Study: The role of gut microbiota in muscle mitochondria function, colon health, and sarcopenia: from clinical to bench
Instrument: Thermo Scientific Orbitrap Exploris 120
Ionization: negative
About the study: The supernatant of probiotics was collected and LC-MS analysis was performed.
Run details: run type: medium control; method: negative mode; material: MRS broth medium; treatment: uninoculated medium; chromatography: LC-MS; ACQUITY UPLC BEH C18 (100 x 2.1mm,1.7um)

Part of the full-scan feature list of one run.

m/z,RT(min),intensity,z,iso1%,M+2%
596.3,3.98,8.1e4,-,-,-
505.2,3.98,7.5e4,-,-,-
629.3,3.99,1.8e6,1,31,-
314.1,3.99,8.0e5,-,-,-
580.3,3.99,6.6e5,1,30,-
459.2,3.99,5.9e5,1,34,-
295.1,3.99,5.7e5,1,11,-
727.3,3.99,5.4e5,-,-,-
185.1,3.99,4.1e5,-,-,-
429.1,3.99,2.4e5,-,-,-
371.1,3.99,2.4e5,-,-,-
645.3,3.99,2.3e5,-,-,-
715.8,3.99,1.9e5,-,-,-
386.0,3.99,1.7e5,-,-,-
545.2,3.99,1.3e5,-,-,-
668.3,3.99,1.3e5,-,-,-
307.1,3.99,9.5e4,-,-,-
520.2,3.99,8.7e4,-,-,-
713.3,3.99,7.5e4,-,-,-
705.3,3.99,6.7e4,-,-,-
420.2,4.00,1.2e6,-,-,-
243.1,4.00,9.7e5,-,-,-
336.1,4.00,8.7e5,1,12,-
616.3,4.00,6.0e5,1,33,-
350.1,4.00,5.2e5,1,13,-
334.1,4.00,4.7e5,-,-,-
450.2,4.00,4.2e5,-,-,-
272.1,4.00,4.1e5,-,-,-
299.1,4.00,3.0e5,-,-,-
283.3,4.00,2.7e5,-,-,-
682.3,4.00,2.5e5,-,-,-
349.1,4.00,2.4e5,-,-,-
716.3,4.00,1.7e5,-,-,-
662.8,4.00,1.4e5,-,-,-
851.9,4.00,1.3e5,-,-,-
687.3,4.00,5.8e4,-,-,-
766.3,4.01,1.4e6,1,44,-
766.8,4.01,1.2e6,1,17,-
406.2,4.01,1.2e6,-,-,-
418.2,4.01,8.8e5,-,-,-
542.8,4.01,7.3e5,1,20,-
210.1,4.01,4.2e5,-,-,-
543.3,4.01,3.3e5,-,-,-
270.1,4.01,3.2e5,-,-,-
249.1,4.01,2.8e5,-,-,-
688.3,4.01,2.7e5,-,-,-
851.4,4.01,2.4e5,-,-,-
687.8,4.01,2.3e5,1,30,-
434.2,4.01,2.3e5,-,-,-
556.2,4.01,2.2e5,-,-,-
211.0,4.01,2.1e5,-,-,-
269.1,4.01,1.7e5,-,-,-
510.9,4.01,1.4e5,-,-,-
510.6,4.01,1.4e5,-,-,-
933.4,4.01,1.3e5,-,-,-
512.2,4.01,1.1e5,-,-,-
702.3,4.01,8.9e4,-,-,-
674.3,4.01,8.6e4,-,-,-
269.2,4.01,7.9e4,-,-,-
726.3,4.01,7.5e4,-,-,-
620.2,4.01,7.5e4,-,-,-
484.2,4.01,6.1e4,-,-,-
558.2,4.01,5.1e4,-,-,-
489.2,4.02,8.7e5,1,16,7
886.9,4.02,6.9e5,1,48,-
258.0,4.02,6.8e5,-,-,-
887.4,4.02,6.6e5,1,21,-
316.1,4.02,6.3e5,-,-,-
448.7,4.02,4.5e5,1,24,-
445.2,4.02,4.3e5,-,-,-
449.2,4.02,2.6e5,-,-,-
380.1,4.02,2.5e5,-,-,-
898.4,4.02,2.4e5,1,47,-
610.3,4.02,2.2e5,1,29,-
472.2,4.02,2.2e5,-,-,-
745.3,4.02,1.9e5,-,-,-
632.1,4.02,1.9e5,-,-,-
595.2,4.02,1.3e5,-,-,-
327.2,4.02,1.1e5,-,-,-
1086.5,4.02,8.9e4,1,77,-
474.3,4.02,8.1e4,-,-,-
368.1,4.02,4.6e4,-,-,-
387.2,4.03,1.1e6,-,-,-
529.2,4.03,1.1e6,1,25,-
202.0,4.03,1.0e6,-,-,-
391.1,4.03,1.0e6,-,-,-
427.1,4.03,5.6e5,-,-,-
586.2,4.03,4.2e5,-,-,-
394.2,4.03,4.0e5,1,41,-
440.1,4.03,3.2e5,-,-,-
721.3,4.03,3.1e5,-,-,-
417.2,4.03,2.9e5,-,-,-
790.4,4.03,2.3e5,1,23,-
273.1,4.03,2.1e5,-,-,-
519.2,4.03,2.0e5,-,-,-
279.1,4.03,2.0e5,-,-,-
427.6,4.03,1.9e5,-,-,-
729.9,4.03,1.9e5,-,-,-
789.4,4.03,1.8e5,-,-,-
339.0,4.03,1.8e5,-,-,-
554.3,4.03,1.7e5,-,-,-
721.8,4.03,1.7e5,-,-,-
789.9,4.03,1.4e5,1,56,-
649.3,4.03,1.4e5,-,-,-
471.2,4.03,1.2e5,-,-,-
394.7,4.03,1.2e5,-,-,-
531.7,4.03,1.2e5,-,-,-
162.0,4.03,1.0e5,-,-,-
697.3,4.03,9.6e4,-,-,-
632.8,4.03,9.3e4,-,-,-
528.2,4.03,9.2e4,-,-,-
659.3,4.03,6.8e4,-,-,-
525.2,4.03,6.6e4,-,-,-
850.4,4.03,6.6e4,-,-,-
356.1,4.03,5.7e4,-,-,-
621.3,4.03,4.9e4,-,-,-
655.3,4.03,4.9e4,-,-,-
260.1,4.04,1.7e6,-,-,-
315.1,4.04,1.3e6,-,-,-
244.1,4.04,1.0e6,-,-,-
649.8,4.04,8.6e5,-,-,-
713.8,4.04,8.4e5,1,34,-
444.2,4.04,8.3e5,-,-,-
714.3,4.04,6.7e5,1,17,-
689.3,4.04,6.0e5,1,34,-
650.3,4.04,5.6e5,-,-,-
626.3,4.04,5.1e5,-,-,-
774.3,4.04,4.0e5,1,47,-
352.1,4.04,3.7e5,1,28,-
521.2,4.04,3.7e5,-,-,-
710.8,4.04,3.3e5,-,-,-
711.3,4.04,2.7e5,-,-,-
424.7,4.04,2.5e5,-,-,-
303.1,4.04,2.1e5,-,-,-
503.2,4.04,1.9e5,-,-,-
369.0,4.04,1.6e5,-,-,-
780.3,4.04,1.6e5,-,-,-
746.3,4.04,1.5e5,-,-,-
707.8,4.04,1.5e5,-,-,-
121.0,4.04,1.5e5,-,-,-
708.3,4.04,1.4e5,-,-,-
386.7,4.04,1.2e5,-,-,-
580.8,4.04,1.1e5,-,-,-
730.3,4.04,1.1e5,-,-,-
372.2,4.04,9.1e4,-,-,-
412.2,4.04,8.4e4,-,-,-
759.9,4.04,7.6e4,-,-,-
698.3,4.04,7.2e4,-,-,-
428.2,4.06,9.7e5,-,-,-
257.1,4.06,9.5e5,-,-,-
357.1,4.06,7.8e5,1,10,22
374.2,4.06,7.6e5,-,-,-
754.3,4.06,6.9e5,1,34,-
300.1,4.06,6.9e5,-,-,-
242.1,4.06,6.0e5,-,-,-
171.0,4.06,5.8e5,-,-,-
229.1,4.06,5.4e5,-,-,-
255.2,4.06,4.8e5,-,-,-
186.0,4.06,4.0e5,-,-,-
360.1,4.06,3.2e5,-,-,-
728.3,4.06,3.0e5,1,31,-
904.4,4.06,2.7e5,1,45,-
90.0,4.06,2.6e5,-,-,-
399.1,4.06,2.3e5,-,-,-
852.4,4.06,2.2e5,-,-,-
306.1,4.06,2.1e5,-,-,-
906.4,4.06,1.8e5,1,42,-
564.2,4.06,1.8e5,-,-,-
358.1,4.06,1.6e5,-,-,-
481.1,4.06,1.6e5,-,-,-
546.2,4.06,1.4e5,-,-,-
874.4,4.06,1.4e5,-,-,-
534.3,4.06,1.3e5,-,-,-
579.2,4.06,1.1e5,-,-,-
811.4,4.06,1.0e5,-,-,-
180.1,4.06,9.7e4,-,-,-
762.3,4.06,9.4e4,-,-,-
127.1,4.06,6.9e4,-,-,-
863.9,4.06,6.9e4,-,-,-
92.0,4.06,6.1e4,-,-,-
561.2,4.06,4.9e4,-,-,-
388.2,4.07,1.0e6,-,-,-
643.2,4.07,9.9e5,1,32,11
185.1,4.07,6.6e5,-,-,-
416.1,4.07,6.5e5,-,-,-
286.1,4.07,4.5e5,-,-,-
559.2,4.07,4.3e5,-,-,-
284.1,4.07,3.4e5,-,-,-
225.1,4.07,3.3e5,1,13,-
565.2,4.07,3.1e5,-,-,-
781.4,4.07,2.9e5,1,42,-
475.2,4.07,2.8e5,1,16,-
565.7,4.07,2.6e5,-,-,-
404.2,4.07,2.2e5,-,-,-
215.1,4.07,2.1e5,-,-,-
413.1,4.07,1.8e5,-,-,-
753.3,4.07,1.8e5,-,-,-
582.3,4.07,1.5e5,1,45,-
578.2,4.07,1.3e5,-,-,-
438.6,4.07,1.3e5,-,-,-
1147.5,4.07,1.1e5,-,-,-
605.2,4.07,1.1e5,-,-,-
704.3,4.07,1.0e5,-,-,-
609.2,4.07,8.8e4,-,-,-
411.2,4.07,7.1e4,-,-,-
702.8,4.07,6.5e4,-,-,-
878.4,4.07,6.0e4,-,-,-
411.1,4.07,5.7e4,-,-,-
576.2,4.07,5.5e4,-,-,-
79.0,4.07,4.7e4,-,-,-
347.1,4.08,1.6e6,1,13,-
188.0,4.08,7.9e5,-,-,-
373.1,4.08,5.8e5,-,-,-
414.1,4.08,4.5e5,1,16,-
461.2,4.08,4.3e5,-,-,-
438.1,4.08,3.4e5,-,-,-
488.2,4.08,3.0e5,-,-,-
835.4,4.08,3.0e5,1,43,-
602.2,4.08,2.9e5,-,-,-
330.1,4.08,2.4e5,-,-,-
738.4,4.08,2.1e5,-,-,-
340.1,4.08,2.1e5,-,-,-
144.0,4.08,2.0e5,-,-,-
739.3,4.08,1.9e5,1,44,-
670.8,4.08,1.9e5,-,-,-
329.1,4.08,1.7e5,-,-,-
669.3,4.08,1.7e5,-,-,-
289.1,4.08,1.5e5,-,-,-
739.9,4.08,1.5e5,-,-,-
184.1,4.08,1.4e5,-,-,-
633.3,4.08,8.1e4,-,-,-
392.1,4.09,7.2e5,-,-,-
421.0,4.09,6.3e5,-,-,-
676.3,4.09,5.7e5,1,37,-
651.3,4.09,3.5e5,-,-,-
439.1,4.09,3.4e5,-,-,-
526.3,4.09,2.3e5,1,23,-
463.1,4.09,1.7e5,-,-,-
533.2,4.09,1.6e5,-,-,-
332.1,4.09,1.3e5,-,-,-
593.7,4.09,1.1e5,-,-,-
920.4,4.09,1.1e5,1,46,-
378.1,4.09,1.0e5,-,-,-
533.8,4.09,8.6e4,-,-,-
870.9,4.09,8.1e4,-,-,-
870.4,4.09,7.9e4,-,-,-
575.2,4.09,7.7e4,-,-,-
736.3,4.09,6.8e4,-,-,-
407.7,4.09,6.4e4,-,-,-
630.3,4.10,6.1e5,1,28,-
573.2,4.10,3.5e5,-,-,-
420.7,4.10,2.8e5,-,-,-
252.9,4.10,2.2e5,-,-,-
314.6,4.10,2.1e5,-,-,-
313.1,4.10,2.0e5,-,-,-
501.2,4.10,1.8e5,-,-,-
749.3,4.10,1.2e5,-,-,-
842.4,4.10,1.1e5,-,-,-
877.2,4.10,8.7e4,-,-,-
469.5,4.10,8.7e4,1,50,-
653.3,4.10,8.7e4,-,-,-
584.3,4.10,7.8e4,-,-,-
577.8,4.10,6.9e4,-,-,-
251.1,4.10,6.5e4,-,-,-
189.1,4.11,1.8e6,-,-,-
174.9,4.11,1.3e6,-,-,-
161.0,4.11,1.1e6,-,-,-
216.9,4.11,9.3e5,-,-,-
462.2,4.11,3.0e5,-,-,-
796.3,4.11,2.7e5,1,45,-
256.1,4.11,2.6e5,-,-,-
800.3,4.11,2.4e5,1,51,-
771.8,4.11,2.2e5,1,37,-
80.0,4.11,1.6e5,-,-,-
772.3,4.11,1.5e5,1,38,-
324.5,4.11,1.4e5,-,-,-
894.3,4.11,1.3e5,-,-,-
715.9,4.11,1.3e5,-,-,-
397.7,4.11,9.3e4,-,-,-
696.3,4.11,6.4e4,-,-,-
451.7,4.11,6.3e4,-,-,-
671.8,4.11,5.9e4,-,-,-
271.0,4.11,4.6e4,-,-,-
256.1,4.12,4.8e5,-,-,-
324.0,4.12,4.2e5,1,24,-
566.3,4.12,3.2e5,1,26,-
722.9,4.12,2.4e5,-,-,-
515.2,4.12,2.3e5,-,-,-
670.2,4.12,2.1e5,-,-,-
654.2,4.12,1.6e5,-,-,-
233.0,4.12,1.3e5,-,-,-
613.3,4.12,1.1e5,-,-,-
830.4,4.12,8.3e4,-,-,-
792.3,4.12,8.2e4,-,-,-
830.9,4.12,8.0e4,-,-,-
837.4,4.12,4.7e4,-,-,-
623.3,4.12,4.6e4,-,-,-
477.1,4.13,9.9e5,-,-,-
556.2,4.13,8.3e5,1,22,-
598.3,4.13,3.0e5,-,-,-
722.4,4.13,2.8e5,1,41,-
371.2,4.13,2.3e5,-,-,-
718.3,4.13,2.1e5,-,-,-
392.2,4.13,1.8e5,-,-,-
420.2,4.13,1.8e5,-,-,-
762.4,4.13,1.8e5,1,47,28
705.8,4.13,1.5e5,1,48,-
455.7,4.13,1.5e5,-,-,-
718.8,4.13,1.4e5,-,-,-
706.3,4.13,1.2e5,-,-,-
443.1,4.13,1.2e5,-,-,-
592.2,4.13,1.1e5,-,-,-
587.2,4.13,9.2e4,-,-,-
778.9,4.13,8.0e4,-,-,-
456.2,4.13,8.0e4,-,-,-
538.2,4.13,4.7e4,-,-,-
379.1,4.14,1.4e6,1,15,-
327.1,4.14,6.9e5,-,-,-
444.2,4.14,6.3e5,-,-,-
694.3,4.14,6.3e5,1,35,-
426.6,4.14,6.1e5,-,-,-
377.1,4.14,3.8e5,-,-,-
502.2,4.14,3.4e5,-,-,-
207.0,4.14,3.0e5,-,-,-
344.0,4.14,3.0e5,-,-,-
373.2,4.14,2.2e5,-,-,-
384.2,4.14,2.0e5,-,-,-
427.1,4.14,1.9e5,-,-,-
393.1,4.14,1.8e5,-,-,-
507.2,4.14,1.5e5,-,-,-
348.1,4.14,1.4e5,-,-,-
968.4,4.14,1.2e5,-,-,-
842.9,4.14,1.1e5,-,-,-
967.9,4.14,1.1e5,1,77,-
785.4,4.14,1.1e5,-,-,-
889.4,4.14,9.2e4,-,-,-
1062.5,4.14,8.9e4,-,-,-
566.8,4.14,7.3e4,-,-,-
791.4,4.14,7.1e4,-,-,-
854.1,4.14,7.0e4,-,-,-
917.2,4.14,6.8e4,-,-,-
684.3,4.14,5.6e4,-,-,-
352.1,4.16,1.2e6,-,-,-
458.1,4.16,8.4e5,1,11,-
209.0,4.16,6.3e5,-,-,-
475.2,4.16,6.3e5,1,22,-
731.3,4.16,6.0e5,1,29,-
731.8,4.16,4.2e5,1,17,-
789.3,4.16,3.6e5,-,-,-
553.2,4.16,2.7e5,-,-,-
458.6,4.16,2.6e5,-,-,-
493.2,4.16,2.5e5,1,20,-
473.1,4.16,2.2e5,-,-,-
657.3,4.16,2.2e5,-,-,-
628.3,4.16,2.2e5,-,-,-
280.1,4.16,1.9e5,-,-,-
441.2,4.16,1.8e5,-,-,-
91.0,4.16,1.6e5,-,-,-
657.8,4.16,1.5e5,-,-,-
341.1,4.16,1.5e5,-,-,-
603.3,4.16,1.4e5,-,-,-
186.0,4.16,1.3e5,-,-,-
770.9,4.16,1.3e5,-,-,-
314.1,4.16,1.0e5,-,-,-
465.2,4.16,9.9e4,-,-,-
463.2,4.16,9.7e4,-,-,-
759.3,4.16,9.4e4,-,-,-
743.8,4.16,8.3e4,-,-,-
510.2,4.16,6.1e4,-,-,-
699.3,4.16,6.1e4,-,-,-
641.1,4.16,5.8e4,-,-,-
687.3,4.16,5.1e4,-,-,-
641.1,4.16,4.5e4,-,-,-
409.1,4.17,1.8e6,1,18,-
642.3,4.17,1.3e6,1,29,5
171.0,4.17,9.9e5,-,-,-
374.2,4.17,7.4e5,1,18,-
550.2,4.17,7.4e5,1,25,-
360.1,4.17,6.6e5,-,-,-
349.1,4.17,6.6e5,-,-,-
406.2,4.17,4.6e5,-,-,-
541.2,4.17,4.2e5,-,-,-
536.2,4.17,3.0e5,1,29,-
195.1,4.17,3.0e5,-,-,-
370.2,4.17,2.8e5,-,-,-
176.1,4.17,2.8e5,-,-,-
461.2,4.17,2.7e5,-,-,-
399.2,4.17,2.6e5,-,-,-
585.2,4.17,2.4e5,-,-,-
799.4,4.17,2.0e5,-,-,-
507.3,4.17,1.4e5,-,-,-
621.3,4.17,1.3e5,-,-,-
771.4,4.17,1.2e5,-,-,-
249.0,4.17,1.1e5,-,-,-
759.8,4.17,9.1e4,-,-,-
744.3,4.17,8.9e4,-,-,-
399.7,4.17,8.0e4,-,-,-
702.3,4.17,6.2e4,-,-,-
840.9,4.17,4.8e4,-,-,-
161.0,4.18,1.1e6,-,-,-
